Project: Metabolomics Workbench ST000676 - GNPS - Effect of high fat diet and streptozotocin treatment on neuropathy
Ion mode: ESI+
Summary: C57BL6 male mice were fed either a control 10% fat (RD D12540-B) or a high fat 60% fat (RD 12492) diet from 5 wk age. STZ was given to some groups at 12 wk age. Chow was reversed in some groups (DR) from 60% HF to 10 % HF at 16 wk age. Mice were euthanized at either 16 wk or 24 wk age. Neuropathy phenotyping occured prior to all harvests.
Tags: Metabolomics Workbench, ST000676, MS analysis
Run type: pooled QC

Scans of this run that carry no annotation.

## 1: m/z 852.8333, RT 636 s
239.235 = 12
240.239 = 10
550.486 = 30
551.501 = 172
552.506 = 437
553.509 = 431
577.519 = 282
578.522 = 902
579.525 = 1000
580.535 = 18
581.542 = 24
606.555 = 11
607.559 = 16
835.765 = 22
850.078 = 16

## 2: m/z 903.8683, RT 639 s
135.117 = 10
247.242 = 16
263.237 = 31
264.241 = 10
265.252 = 69
266.256 = 35
339.290 = 53
340.293 = 32
341.305 = 15
575.505 = 28
576.507 = 73
577.520 = 23
578.523 = 69
601.517 = 357
602.521 = 454
603.532 = 842
604.536 = 1000
605.551 = 535
606.156 = 62
606.550 = 398
629.551 = 61
630.554 = 145
632.571 = 15
868.786 = 47
886.794 = 411
900.939 = 64

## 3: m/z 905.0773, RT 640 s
247.240 = 12
263.236 = 21
264.239 = 19
265.251 = 46
266.256 = 37
267.262 = 13
339.289 = 24
340.292 = 31
341.300 = 20
575.504 = 15
576.505 = 44
577.512 = 53
578.522 = 40
579.525 = 39
601.519 = 188
602.521 = 464
603.529 = 716
604.535 = 985
605.539 = 1000
606.553 = 421
607.554 = 421
629.551 = 16
630.554 = 67
631.557 = 91
633.571 = 12
869.786 = 45
887.797 = 366
901.938 = 55

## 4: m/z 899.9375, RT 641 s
184.075 = 77
577.523 = 43
578.535 = 48
599.505 = 332
600.504 = 720
601.521 = 570
602.523 = 1000
603.535 = 95
604.537 = 109
626.526 = 56
714.664 = 33
882.762 = 521

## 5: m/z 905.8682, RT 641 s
263.237 = 12
264.240 = 14
265.249 = 22
266.256 = 16
340.294 = 14
341.299 = 14
576.507 = 15
577.514 = 28
578.518 = 37
579.524 = 23
580.530 = 18
601.519 = 59
602.522 = 270
603.529 = 597
604.535 = 850
605.542 = 1000
606.546 = 936
607.557 = 396
608.560 = 318
630.553 = 16
631.558 = 47
632.563 = 50
870.793 = 32
887.797 = 12
888.801 = 232
902.933 = 45

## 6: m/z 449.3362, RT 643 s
59.062 = 501
368.345 = 36
431.331 = 78
449.337 = 1000

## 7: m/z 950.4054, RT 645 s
88.113 = 88
89.116 = 22
184.068 = 15
265.255 = 11
313.254 = 14
577.503 = 16
603.540 = 20
604.535 = 33
605.538 = 16
605.565 = 16
612.888 = 21
613.899 = 208
614.892 = 34
630.560 = 12
645.943 = 493
646.960 = 101
650.493 = 17
651.519 = 35
651.542 = 39
914.848 = 25
914.865 = 20
933.805 = 30
948.893 = 20
950.412 = 1000

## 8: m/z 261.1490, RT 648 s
98.975 = 263
98.982 = 351
201.063 = 1000

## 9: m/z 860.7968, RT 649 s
184.073 = 19
185.076 = 8
265.248 = 9
537.514 = 8
551.510 = 23
561.523 = 268
563.533 = 629
565.560 = 27
575.504 = 46
575.532 = 10
577.511 = 17
577.530 = 9
578.525 = 10
579.537 = 55
587.543 = 163
589.519 = 10
589.558 = 26
601.516 = 54
601.543 = 17
603.522 = 34
603.555 = 14
675.627 = 71
825.772 = 9
843.735 = 15
843.778 = 106
843.845 = 11
858.037 = 7
860.793 = 1000

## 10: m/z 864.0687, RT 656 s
563.538 = 528
564.542 = 1000
565.556 = 14
566.556 = 20
575.503 = 10
576.506 = 22
577.517 = 92
578.519 = 192
589.554 = 289
590.558 = 645
591.571 = 19
592.575 = 38
603.537 = 32
604.538 = 68
605.536 = 12
846.795 = 245

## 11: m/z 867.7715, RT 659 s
579.536 = 528
580.538 = 1000

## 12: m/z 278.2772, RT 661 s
93.033 = 17
97.991 = 13
98.974 = 172
121.025 = 49
121.031 = 14
149.022 = 1000
158.012 = 289
159.021 = 13
205.083 = 195
218.071 = 51
218.084 = 11
243.124 = 76
260.162 = 16
261.128 = 21
261.242 = 41
